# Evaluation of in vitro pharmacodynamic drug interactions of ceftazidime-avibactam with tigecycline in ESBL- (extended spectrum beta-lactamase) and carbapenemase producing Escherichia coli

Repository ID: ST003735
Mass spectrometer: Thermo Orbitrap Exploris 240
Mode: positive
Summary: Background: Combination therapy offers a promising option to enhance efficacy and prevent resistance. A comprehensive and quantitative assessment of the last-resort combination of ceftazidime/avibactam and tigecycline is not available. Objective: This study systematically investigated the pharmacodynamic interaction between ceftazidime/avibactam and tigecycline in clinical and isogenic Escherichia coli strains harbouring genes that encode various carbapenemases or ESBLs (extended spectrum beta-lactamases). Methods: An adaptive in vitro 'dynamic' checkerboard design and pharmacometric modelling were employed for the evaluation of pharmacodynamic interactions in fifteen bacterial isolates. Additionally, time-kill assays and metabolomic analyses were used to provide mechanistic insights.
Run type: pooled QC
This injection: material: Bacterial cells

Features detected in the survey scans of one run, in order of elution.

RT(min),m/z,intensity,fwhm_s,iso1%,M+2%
9.39,685.351,6.2e5,10,36,-
9.41,199.108,1.8e6,10,11,-
9.41,289.090,9.1e5,10,-,-
9.41,482.236,6.3e5,7,-,-
9.42,386.203,1.6e6,11,24,-
9.42,249.098,1.5e6,9,12,-
9.42,408.185,7.2e5,8,-,-
9.44,265.129,2.5e6,10,13,-
9.44,303.145,1.0e6,12,-,-
9.44,188.035,7.8e5,9,-,-
9.45,118.086,5.0e6,6,-,-
9.45,393.249,3.4e6,10,23,-
9.45,287.148,1.1e6,7,-,-
9.45,467.261,1.1e6,9,25,-
9.45,149.027,9.7e5,8,-,-
9.45,74.024,8.7e5,7,-,-
9.45,75.026,5.9e5,15,-,-
9.47,487.203,9.1e5,6,30,-
9.47,487.239,7.3e5,12,23,-
9.48,72.081,4.3e6,23,-,-
9.48,304.150,1.6e6,10,15,-
9.48,325.150,7.5e5,15,-,-
9.48,198.124,7.3e5,13,-,-
9.48,476.282,7.0e5,9,20,-
9.50,279.145,5.1e6,11,14,-
9.50,150.058,4.4e6,9,-,-
9.50,345.177,2.8e6,8,16,-
9.50,456.318,8.2e5,16,-,-
9.53,118.086,6.4e6,14,-,-
9.53,440.225,1.7e6,8,-,-
9.53,183.113,1.2e6,6,-,-
9.53,269.111,5.9e5,6,-,-
9.53,811.393,5.5e5,11,-,-
9.54,261.090,5.3e6,6,11,5
9.54,368.192,8.8e5,6,-,-
9.54,222.076,7.8e5,6,-,-
9.54,375.169,6.5e5,9,21,-
9.56,431.213,1.7e6,16,-,-
9.56,642.308,1.1e6,7,28,-
9.56,315.177,8.5e5,6,-,-
9.56,262.139,5.5e5,15,-,-
9.58,72.081,4.5e6,6,-,-
9.58,449.214,3.2e6,6,26,-
9.58,475.239,2.1e6,12,23,-
9.58,74.060,2.0e6,19,-,-
9.58,553.801,1.9e6,14,-,-
9.58,302.182,1.8e6,8,12,-
9.58,301.082,1.1e6,11,-,-
9.58,495.256,9.9e5,13,22,-
9.59,244.129,5.4e6,7,11,-
9.59,465.201,3.9e6,9,23,5
9.59,558.287,3.0e6,8,24,4
9.59,373.255,2.4e6,11,17,-
9.59,189.123,2.4e6,24,9,-
9.59,120.081,1.7e6,73,-,-
9.59,506.297,1.1e6,20,-,-
9.59,459.245,9.2e5,8,24,-
9.59,104.053,6.7e5,12,-,-
9.59,276.155,6.4e5,8,-,-
9.61,180.086,1.9e6,7,-,-
9.61,362.192,1.4e6,9,24,-
9.61,303.130,7.6e5,10,-,-
9.61,652.293,6.8e5,7,34,-
9.61,315.068,6.0e5,7,-,-
9.64,736.361,2.7e6,16,39,-
9.64,721.314,6.1e5,11,-,-
9.64,253.093,5.5e5,8,-,-
9.65,102.055,1.4e6,43,-,-
9.65,265.085,1.2e6,7,16,-
9.65,543.277,8.1e5,12,-,-
9.67,488.235,1.0e6,8,24,-
9.68,239.102,2.7e6,7,10,-
9.68,390.187,7.7e5,11,-,-
9.68,380.148,5.7e5,9,-,-
9.68,408.180,5.6e5,10,-,-
9.68,536.237,5.6e5,5,-,-
9.70,72.081,5.1e6,26,-,-
9.70,355.197,2.5e6,12,20,-
9.70,501.314,9.4e5,8,33,-
9.70,289.150,9.1e5,11,-,-
9.70,227.139,6.0e5,19,-,-
9.71,90.055,5.2e6,5,-,-
9.73,318.166,3.0e6,12,14,-
9.73,244.165,2.1e6,14,13,-
9.73,416.214,1.1e6,11,-,-
9.73,656.324,8.3e5,12,41,-
9.73,342.166,6.8e5,22,-,-
9.74,340.187,1.8e6,8,14,-
9.74,267.109,1.6e6,7,18,-
9.74,259.142,9.8e5,7,-,-
9.74,512.254,8.7e5,31,-,-
9.74,575.303,7.5e5,6,-,-
9.74,526.261,6.1e5,6,-,-
9.76,203.114,1.9e6,6,-,-
9.76,241.118,1.3e6,6,-,-
9.76,560.303,7.0e5,5,-,-
9.76,576.286,5.7e5,11,-,-
9.76,683.334,5.7e5,9,31,-
9.78,150.058,4.2e6,9,-,-
9.78,328.198,2.1e6,7,16,-
9.78,206.102,1.4e6,8,11,-
9.78,554.303,1.3e6,8,37,-
9.78,430.193,7.2e5,8,22,-
9.79,120.065,5.5e6,8,-,-
9.79,287.171,3.9e6,11,14,-
9.79,511.250,3.9e6,39,-,-
9.79,331.172,1.8e6,7,11,-
9.79,192.086,1.2e6,25,-,-
9.81,288.203,3.8e6,9,12,-
9.81,357.188,2.5e6,6,15,-
9.81,626.313,1.1e6,17,-,-
9.81,301.150,8.7e5,8,-,-
9.81,311.135,7.6e5,7,-,-
9.82,90.055,5.2e6,13,-,-
9.82,203.102,2.2e6,9,12,-
9.82,303.166,1.8e6,9,-,-
9.82,536.318,1.2e6,10,31,-
9.82,274.140,1.1e6,10,-,-
9.82,427.182,9.8e5,10,26,-
9.82,243.145,9.5e5,15,-,-
9.82,269.150,8.8e5,14,-,-
9.82,233.149,7.7e5,71,-,-
9.82,193.630,6.0e5,8,-,-
9.82,861.924,5.6e5,10,80,-
9.85,86.096,6.0e6,51,-,-
9.85,304.150,1.3e6,8,15,-
9.85,598.319,9.3e5,12,-,-
9.85,129.066,6.5e5,8,-,-
9.87,246.145,2.6e6,11,-,-
9.87,186.124,2.4e6,6,16,-
9.87,465.201,2.3e6,9,26,-
9.87,616.293,1.7e6,8,27,8
9.88,334.161,2.7e6,9,13,-
9.88,298.187,2.2e6,12,18,-
9.88,617.361,7.1e5,9,-,-
9.88,232.173,6.9e5,113,-,-
9.90,265.085,3.8e6,7,10,6
9.90,473.187,7.5e5,12,23,-
9.90,275.123,7.1e5,12,-,-
9.90,201.123,6.0e5,11,-,-
9.91,76.039,4.0e6,11,-,-
9.91,274.176,1.2e6,18,-,-
9.91,370.158,1.1e6,9,-,-
9.91,410.192,8.2e5,7,-,-
9.91,286.140,7.9e5,7,-,-
9.93,376.171,3.5e6,7,16,-
9.95,390.187,3.4e6,8,20,-
9.95,287.148,1.4e6,7,-,-
9.95,437.250,1.2e6,8,24,-
9.95,274.187,8.9e5,9,-,-
9.96,186.124,4.6e6,7,21,-
9.96,161.092,3.5e6,11,10,-
9.96,468.208,2.0e6,7,21,-
9.96,483.256,2.0e6,8,23,-
9.96,269.153,1.5e6,7,-,-
9.96,424.263,1.3e6,13,17,-
9.96,271.168,8.7e5,17,-,-
9.96,594.298,7.0e5,9,-,-
9.98,408.176,2.3e6,7,23,-
9.98,291.142,1.8e6,9,15,-
9.98,269.151,1.3e6,11,-,-
9.98,533.232,6.3e5,16,24,-
9.99,488.307,7.1e5,12,34,-
10.01,423.260,5.5e6,14,-,-
10.01,104.070,4.6e6,41,-,-
10.01,170.092,1.7e6,19,10,-
10.01,269.173,5.5e5,11,46,-
10.04,118.086,5.6e6,7,-,-
10.04,90.055,4.6e6,5,-,-
10.04,269.110,2.8e6,9,-,-
10.04,74.060,1.7e6,28,-,-
10.04,284.171,1.6e6,9,14,-
10.04,122.083,1.4e6,6,-,-
10.04,258.156,8.7e5,7,-,-
10.04,473.224,5.7e5,9,-,-
10.05,72.079,1.2e6,10,-,-
10.05,515.232,6.3e5,7,-,-
10.05,130.050,6.0e5,21,-,-
10.05,356.143,5.5e5,7,-,-
10.07,72.081,5.7e6,7,-,-
10.07,493.250,5.0e6,6,23,4
10.07,148.060,2.7e6,9,6,-
10.07,248.126,1.3e6,9,-,-
10.07,229.118,1.0e6,9,-,-
10.07,580.282,9.2e5,7,30,95
10.07,285.084,6.5e5,10,-,-
10.08,334.161,3.7e6,7,17,-
10.08,446.297,2.7e6,9,20,-
10.10,269.113,4.3e6,6,12,-
10.10,475.239,2.3e6,18,18,-
10.10,624.298,6.3e5,15,-,-
10.12,150.058,3.9e6,30,-,-
10.12,190.118,2.6e6,6,10,-
10.12,291.097,1.6e6,8,23,-
10.12,244.166,6.2e5,8,-,-
10.13,133.061,4.0e6,6,-,-
10.13,304.150,8.1e5,7,-,-
10.13,403.219,7.3e5,7,-,-
10.13,87.055,6.2e5,6,-,-
10.13,237.134,5.5e5,7,-,-
